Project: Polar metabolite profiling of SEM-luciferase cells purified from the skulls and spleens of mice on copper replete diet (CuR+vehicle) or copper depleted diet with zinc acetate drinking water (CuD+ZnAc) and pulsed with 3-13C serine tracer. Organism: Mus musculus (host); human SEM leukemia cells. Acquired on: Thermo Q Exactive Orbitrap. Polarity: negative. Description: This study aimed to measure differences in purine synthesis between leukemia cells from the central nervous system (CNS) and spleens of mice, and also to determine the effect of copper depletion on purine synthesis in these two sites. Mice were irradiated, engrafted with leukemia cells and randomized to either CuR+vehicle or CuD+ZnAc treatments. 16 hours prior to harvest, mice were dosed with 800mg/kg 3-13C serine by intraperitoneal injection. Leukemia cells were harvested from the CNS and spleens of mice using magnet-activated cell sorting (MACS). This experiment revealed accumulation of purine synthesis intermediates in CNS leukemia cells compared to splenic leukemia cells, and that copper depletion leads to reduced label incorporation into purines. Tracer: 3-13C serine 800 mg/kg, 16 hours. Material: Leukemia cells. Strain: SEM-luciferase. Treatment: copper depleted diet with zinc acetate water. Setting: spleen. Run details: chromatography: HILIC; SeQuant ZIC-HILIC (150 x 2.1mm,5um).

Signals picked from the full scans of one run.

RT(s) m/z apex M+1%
402 351.012 2.4e5 -
402 241.021 2.1e5 -
402 419.084 1.9e5 -
403 312.173 1.4e6 -
403 284.268 5.6e5 -
403 175.062 2.0e5 -
404 293.176 1.6e6 -
404 379.070 7.2e5 -
404 578.932 4.2e5 -
404 136.994 4.0e5 -
404 267.073 3.5e5 -
404 171.140 3.0e5 -
404 465.107 2.8e5 -
404 116.960 2.2e5 -
405 167.021 2.7e6 9
405 141.020 1.2e6 -
405 331.068 6.1e5 -
405 327.181 5.7e5 -
405 263.041 4.1e5 -
405 394.069 3.9e5 -
405 116.935 2.4e5 -
405 422.056 2.2e5 -
405 123.057 2.0e5 -
406 433.081 1.3e6 22
406 395.065 1.3e6 -
406 390.050 6.6e5 -
406 173.082 6.2e5 -
406 386.036 4.8e5 -
406 495.081 4.7e5 -
406 432.084 3.5e5 -
406 198.005 3.4e5 -
406 393.050 2.8e5 -
406 350.079 2.7e5 -
406 134.865 2.7e5 -
406 405.069 2.3e5 -
406 248.080 1.8e5 -
407 351.075 1.1e6 -
407 201.052 5.1e5 -
407 389.054 3.0e5 -
407 115.040 2.8e5 -
409 362.043 1.9e6 -
409 349.015 1.3e6 -
409 380.053 6.0e5 -
409 165.020 6.0e5 -
409 323.080 5.5e5 -
409 297.245 2.7e5 -
410 99.009 3.3e6 -
410 381.050 2.2e6 14
410 297.884 1.4e6 -
410 258.024 1.1e6 23
410 242.177 1.1e6 -
410 366.074 1.0e6 -
410 277.038 8.0e5 -
410 272.023 6.1e5 -
410 477.071 4.9e5 -
410 212.018 4.8e5 -
410 171.103 4.7e5 -
410 298.157 4.7e5 -
410 403.557 4.1e5 -
411 365.054 1.9e6 16
411 369.086 8.5e5 -
411 291.054 7.6e5 -
411 337.049 6.9e5 -
411 305.025 6.4e5 -
411 405.086 5.7e5 -
411 340.079 5.2e5 -
411 199.171 4.9e5 -
411 383.066 4.7e5 -
411 380.066 4.3e5 -
411 377.055 3.8e5 -
411 321.064 3.6e5 -
411 467.086 3.3e5 -
411 277.996 2.4e5 -
411 213.992 2.2e5 -
412 248.046 3.2e5 -
412 425.095 2.4e5 -
412 368.090 2.4e5 -
412 350.018 2.4e5 -
413 135.024 1.1e6 -
413 291.000 9.3e5 -
413 185.007 5.5e5 -
413 139.994 3.4e5 -
413 290.057 2.6e5 -
414 336.063 2.6e6 -
414 163.018 8.8e5 -
414 163.032 7.8e5 -
414 98.490 5.5e5 -
414 134.987 4.7e5 -
414 381.080 4.4e5 -
414 293.069 4.3e5 -
414 184.961 3.8e5 -
414 82.030 3.2e5 -
414 392.025 3.0e5 -
414 91.717 2.8e5 -
414 435.096 2.2e5 -
414 441.090 2.0e5 -
415 135.025 1.6e6 -
415 135.945 1.5e6 -
415 336.328 1.4e6 -
415 341.020 1.2e6 -
415 316.992 1.1e6 -
415 338.079 1.0e6 -
415 315.034 7.7e5 -
415 369.014 6.0e5 -
415 331.029 5.4e5 -
415 207.013 4.6e5 -
415 125.900 4.4e5 -
415 154.963 3.6e5 -
415 101.036 3.4e5 -
415 108.992 2.9e5 -
415 354.058 2.1e5 -
417 349.040 2.0e6 14
417 135.036 1.9e6 -
417 135.035 1.4e6 -
417 377.035 8.1e5 -
417 299.063 7.3e5 -
417 329.074 6.3e5 -
417 359.024 6.2e5 -
417 373.064 5.4e5 -
417 226.182 4.6e5 -
417 449.076 3.8e5 -
417 395.046 3.7e5 -
417 138.968 3.6e5 -
417 353.037 2.9e5 -
418 245.044 1.7e6 -
418 205.160 1.1e6 -
418 183.013 4.4e5 -
418 185.046 3.2e5 -
418 125.995 2.4e5 -
419 263.059 1.7e6 -
419 293.050 1.5e6 -
419 313.024 9.4e5 -
419 179.057 6.1e5 -
419 170.010 5.7e5 -
419 342.981 5.6e5 -
419 354.069 4.9e5 -
419 279.038 4.2e5 -
419 261.981 3.7e5 -
419 166.051 2.2e5 -
419 353.072 2.0e5 -
420 117.020 2.4e6 -
420 376.051 1.6e6 -
420 118.051 1.5e6 -
420 189.022 1.1e6 -
420 249.043 8.9e5 -
420 162.041 6.9e5 -
420 366.997 6.5e5 -
420 115.077 3.7e5 -
420 337.332 3.5e5 -
420 275.003 3.3e5 -
420 172.986 2.5e5 -
421 157.012 1.9e6 -
421 135.025 1.5e6 -
421 348.056 1.4e6 -
421 281.058 1.4e6 -
421 135.037 7.5e5 -
421 135.072 5.6e5 -
421 156.002 5.0e5 -
421 357.069 4.9e5 -
421 134.989 4.5e5 -
421 114.020 4.1e5 -
421 271.068 3.6e5 -
421 365.014 3.5e5 -
421 167.018 3.2e5 -
421 135.041 2.8e5 -
421 191.025 2.7e5 -
421 217.987 2.7e5 -
421 135.050 2.6e5 -
421 206.164 2.4e5 -
421 247.027 2.4e5 -
422 191.040 1.6e6 -
422 86.025 9.0e5 -
422 96.978 4.9e5 -
422 136.994 4.0e5 -
422 151.994 3.8e5 -
422 381.990 3.6e5 -
422 197.997 3.6e5 -
422 149.046 3.4e5 -
422 269.132 3.3e5 -
422 229.036 3.1e5 -
422 435.079 2.8e5 -
422 102.028 2.6e5 -
422 194.992 2.5e5 -
422 264.062 2.3e5 -
422 211.002 2.2e5 -
424 100.041 9.5e5 -
424 163.033 7.5e5 -
424 352.058 6.0e5 -
424 163.016 4.0e5 -
424 377.055 3.0e5 -
424 100.988 2.8e5 -
425 283.265 2.3e6 -
425 353.054 1.9e6 -
425 166.055 1.1e6 -
425 391.070 5.0e5 -
425 192.040 4.2e5 -
425 294.180 3.7e5 -
425 126.986 3.4e5 -
425 171.139 3.2e5 -
425 131.024 3.2e5 -
425 333.063 2.7e5 -
425 364.031 2.2e5 -
426 99.009 3.4e6 -
426 248.974 2.7e6 -
426 76.970 9.4e5 -
426 299.881 2.9e5 -
426 136.994 2.9e5 -
426 361.059 2.6e5 -
426 213.002 2.4e5 -
427 80.965 2.0e6 -
427 95.980 7.1e5 -
427 244.028 4.8e5 -
427 325.096 3.5e5 -
427 257.030 3.5e5 -
427 353.091 3.2e5 -
427 140.036 2.6e5 -
427 201.077 2.5e5 -
427 142.981 2.3e5 -
428 181.072 3.2e6 -
428 340.205 1.2e6 -
428 388.051 3.1e5 -
428 461.076 3.1e5 -
428 237.062 2.3e5 -
428 134.895 1.9e5 -
429 88.004 1.9e6 -
429 128.983 9.1e5 -
429 790.942 8.5e5 -
429 380.065 8.1e5 -
429 362.055 6.6e5 39
429 334.059 6.5e5 -
429 108.000 4.4e5 -
429 352.070 3.9e5 -
429 495.081 3.1e5 -
429 142.051 2.5e5 -
429 156.031 2.4e5 -
429 129.092 1.7e5 -
430 288.998 1.6e6 -
430 160.025 1.0e6 -
430 290.993 6.2e5 -
430 361.040 5.8e5 -
430 249.992 4.5e5 -
430 118.015 3.1e5 -
430 84.009 2.4e5 -
430 96.960 2.1e5 -
432 294.992 1.6e6 -
432 247.995 1.1e6 -
432 298.988 6.3e5 -
432 194.986 5.3e5 -
432 222.982 4.1e5 -
432 395.065 2.6e5 -
433 136.004 1.7e6 -
433 192.989 1.6e6 -
433 296.989 1.0e6 -
433 379.070 4.8e5 -
433 333.045 4.5e5 -
434 220.984 1.0e6 -
434 202.973 8.2e5 -
434 199.805 7.6e5 -
434 145.003 3.8e5 -
434 341.976 3.6e5 -
434 343.053 3.5e5 -
434 363.076 3.4e5 -
434 358.040 3.3e5 -
434 74.962 2.3e5 -
435 285.026 7.2e5 -
436 396.972 1.3e6 -
436 134.865 1.2e6 -
436 217.049 7.5e5 -
436 136.863 6.4e5 -
436 275.048 5.7e5 -
436 239.004 3.8e5 -
437 311.063 2.0e6 -
437 132.868 1.9e6 -
437 144.967 1.5e6 -
437 323.044 9.2e5 -
437 291.084 7.2e5 -
437 246.026 3.2e5 -
439 213.982 2.4e6 -
439 228.010 1.6e6 -
439 318.053 1.4e6 -
439 319.032 1.3e6 -
439 288.042 1.1e6 -
439 158.994 1.1e6 -
439 341.074 9.9e5 -
439 232.984 9.1e5 -
439 305.016 8.5e5 -
439 385.064 7.2e5 -
439 200.021 6.0e5 -
439 227.016 5.1e5 -
439 250.029 3.3e5 -
440 145.006 2.5e6 -
440 305.033 6.0e5 -
440 335.027 5.0e5 -
441 257.037 6.4e5 -
441 351.039 5.5e5 -
441 322.050 4.2e5 -
442 317.033 1.6e6 -
442 185.010 9.3e5 -
442 96.922 8.3e5 -
442 570.999 5.8e5 -
442 201.018 4.3e5 -
442 100.012 3.8e5 -
443 174.041 2.5e6 -
443 292.040 1.8e6 -
443 127.999 9.0e5 -
443 316.037 5.7e5 -
443 340.061 5.4e5 -
443 230.998 4.0e5 -
444 219.051 3.3e6 17
444 144.968 3.0e6 -
444 347.044 1.6e6 -
444 160.992 1.4e6 -
444 133.015 1.2e6 -
444 206.031 7.8e5 -
444 344.032 6.6e5 -
444 227.003 6.5e5 -
444 73.030 5.9e5 -
444 540.987 5.2e5 -
444 267.073 4.2e5 -
445 244.023 1.3e6 -
445 108.902 7.4e5 -
445 131.035 4.7e5 -
447 246.058 9.8e5 -
447 144.998 9.7e5 -
447 303.050 6.8e5 -
449 181.995 1.3e6 -
449 170.834 1.0e6 -
449 313.034 8.3e5 -
449 168.837 6.6e5 -
450 145.024 3.1e6 -
450 286.001 1.1e6 -
450 110.899 5.8e5 -
450 178.033 4.9e5 -
451 215.068 2.7e6 -
451 152.996 1.3e6 -
451 178.976 8.7e5 -
452 321.967 1.1e6 -
453 233.078 2.8e6 -
453 329.033 2.7e6 -
453 216.994 2.4e6 -
453 345.028 1.8e6 -
453 198.983 7.5e5 -
453 159.845 6.6e5 -
453 88.012 4.8e5 -
453 376.042 4.6e5 -
455 247.046 2.1e6 -
455 148.022 1.3e6 -
455 214.013 6.7e5 -
455 253.057 3.8e5 -
456 838.011 8.7e5 -
456 328.037 7.6e5 -
456 154.994 6.8e5 -
456 91.718 4.7e5 -
456 333.019 4.4e5 -
457 70.946 1.3e6 -
457 285.990 7.5e5 -
457 117.008 6.2e5 -
457 161.843 6.1e5 -
458 162.840 3.1e6 -
458 147.021 1.6e6 -
458 196.986 1.4e6 -
458 222.992 7.8e5 -
458 146.046 7.4e5 -
458 195.977 7.0e5 -
458 323.964 6.8e5 -
458 193.979 6.5e5 -
458 140.976 6.4e5 -
459 391.034 3.2e6 -
459 140.983 7.2e5 -
459 144.994 7.0e5 -
460 160.842 3.0e6 -
460 439.150 1.5e6 -
460 164.836 9.2e5 -
460 206.031 6.7e5 -
460 187.025 6.3e5 -
460 175.042 5.4e5 -
460 87.973 3.7e5 -
461 116.007 2.5e6 -
461 123.062 2.3e6 -
461 195.811 2.3e6 -
461 199.805 1.9e6 -
461 72.943 1.7e6 -
461 212.999 1.4e6 -
461 185.004 1.1e6 -
461 217.036 7.2e5 -
461 217.030 5.7e5 -
461 490.390 5.2e5 -
461 275.014 4.8e5 -
461 74.940 4.8e5 -
463 118.051 2.8e6 -
463 201.022 2.2e6 -
463 175.040 2.0e6 -
463 175.014 1.9e6 -
463 275.042 1.9e6 -
463 215.033 1.4e6 -
463 278.003 1.4e6 -
463 154.063 1.2e6 -
463 305.052 8.1e5 -
463 170.010 7.5e5 -
463 237.062 6.4e5 -
